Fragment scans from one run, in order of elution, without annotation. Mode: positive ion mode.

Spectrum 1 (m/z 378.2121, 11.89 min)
95.131 87
98.065 52
99.022 428
101.087 222
109.088 125
111.072 214
113.043 376
115.032 360
121.127 68
123.082 148
125.134 63
137.131 62
139.036 55
142.180 137
155.129 182
157.146 296
159.160 67
171.164 75
185.009 55
231.274 87
248.211 346
265.327 50
278.253 53
290.309 106
301.004 53
303.304 63
311.278 87
317.187 69
318.220 358
327.253 71
331.677 64
343.253 130
350.171 54
359.410 231
360.313 999
361.257 590

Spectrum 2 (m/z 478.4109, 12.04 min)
419.239 35
443.246 48
459.469 31
460.514 168
461.389 999
462.030 42

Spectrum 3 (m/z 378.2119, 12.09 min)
85.097 90
95.071 199
97.137 415
101.118 220
109.119 126
111.145 223
113.021 329
115.080 488
121.155 91
123.154 322
124.066 66
137.171 150
139.107 116
141.111 360
142.134 97
153.169 77
157.176 476
159.164 93
169.008 85
171.137 71
178.111 60
185.125 57
203.077 67
213.107 94
227.253 58
231.227 144
248.189 290
285.268 69
318.276 294
331.312 91
332.366 57
342.355 108
343.210 215
350.186 94
360.283 999
361.154 636

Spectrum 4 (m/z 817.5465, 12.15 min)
219.170 89
575.277 28
576.232 762
631.769 202
632.384 999
688.301 277

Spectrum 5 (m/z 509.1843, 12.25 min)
223.040 124
279.094 89
397.010 40
453.107 999
453.757 22

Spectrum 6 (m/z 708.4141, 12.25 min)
233.066 56
327.312 48
338.249 71
341.387 55
384.115 46
398.128 87
413.355 55
437.228 74
441.230 45
447.205 54
448.210 53
457.349 60
464.493 54
491.591 44
494.355 42
502.572 44
520.527 65
548.359 45
567.604 91
604.654 41
606.672 96
618.620 73
621.413 999
622.477 112
623.404 126
628.859 71
631.778 45
633.646 144
648.664 43
655.677 49
660.653 49
673.620 73
676.172 72
689.891 122
690.757 192
691.516 252

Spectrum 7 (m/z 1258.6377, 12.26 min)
283.157 160
297.101 392
309.367 763
369.329 243
451.438 666
564.597 183
619.566 267
635.364 386
637.259 569
639.505 368
654.365 371
677.556 493
789.776 194
855.866 999
884.702 443
962.567 286
1141.736 268
1184.980 102
1222.817 822
1228.468 767
1240.567 316

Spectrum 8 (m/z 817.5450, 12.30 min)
219.130 72
576.254 637
632.272 999
632.938 29
688.307 263

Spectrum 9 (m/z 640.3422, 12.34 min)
255.265 36
283.295 62
293.109 22
324.207 35
368.173 24
378.308 23
387.326 57
388.275 60
433.186 72
434.218 97
454.738 25
480.255 23
494.154 28
510.397 74
527.784 25
547.272 24
552.491 25
580.296 27
582.397 39
583.332 30
584.408 182
594.417 23
605.570 44
610.609 39
622.601 184
623.544 999
632.092 23

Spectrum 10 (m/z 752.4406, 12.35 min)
207.065 141
255.123 129
295.285 145
339.351 141
379.157 132
392.155 232
452.094 138
482.456 156
508.374 171
514.480 142
517.450 150
524.459 194
534.622 165
536.384 137
550.335 171
561.597 148
564.501 280
575.438 141
610.370 177
620.627 214
621.330 354
622.383 637
630.944 168
678.465 365
684.408 385
691.579 336
692.524 491
693.530 174
694.497 206
697.404 152
708.571 274
717.533 459
733.773 196
734.450 999
735.645 832
744.141 157

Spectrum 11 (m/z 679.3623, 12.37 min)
169.193 253
207.139 229
236.065 172
263.249 178
319.289 249
349.283 258
365.373 624
377.181 251
409.401 260
431.212 223
437.271 306
449.300 222
452.759 220
461.179 171
465.275 226
510.909 307
519.487 503
521.316 409
533.275 238
549.387 360
577.405 190
599.535 216
603.519 250
607.484 309
612.307 559
619.508 332
622.506 268
623.532 436
629.921 370
635.487 254
643.691 211
644.631 419
660.951 379
661.593 999
662.534 548
671.117 199

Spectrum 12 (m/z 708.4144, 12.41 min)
295.271 173
347.207 144
373.213 150
404.309 223
406.299 129
410.377 139
447.183 302
487.467 178
492.524 132
493.326 174
507.373 168
517.698 129
532.241 212
549.349 287
562.430 146
576.608 127
578.248 446
593.341 134
606.546 147
608.457 126
620.617 297
621.505 722
645.324 181
648.491 208
649.488 339
650.684 207
655.428 138
663.548 215
666.313 139
672.706 140
673.482 253
689.343 266
690.430 999
691.244 463
691.849 216
699.811 228

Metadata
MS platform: LTQ Velos ETD
Study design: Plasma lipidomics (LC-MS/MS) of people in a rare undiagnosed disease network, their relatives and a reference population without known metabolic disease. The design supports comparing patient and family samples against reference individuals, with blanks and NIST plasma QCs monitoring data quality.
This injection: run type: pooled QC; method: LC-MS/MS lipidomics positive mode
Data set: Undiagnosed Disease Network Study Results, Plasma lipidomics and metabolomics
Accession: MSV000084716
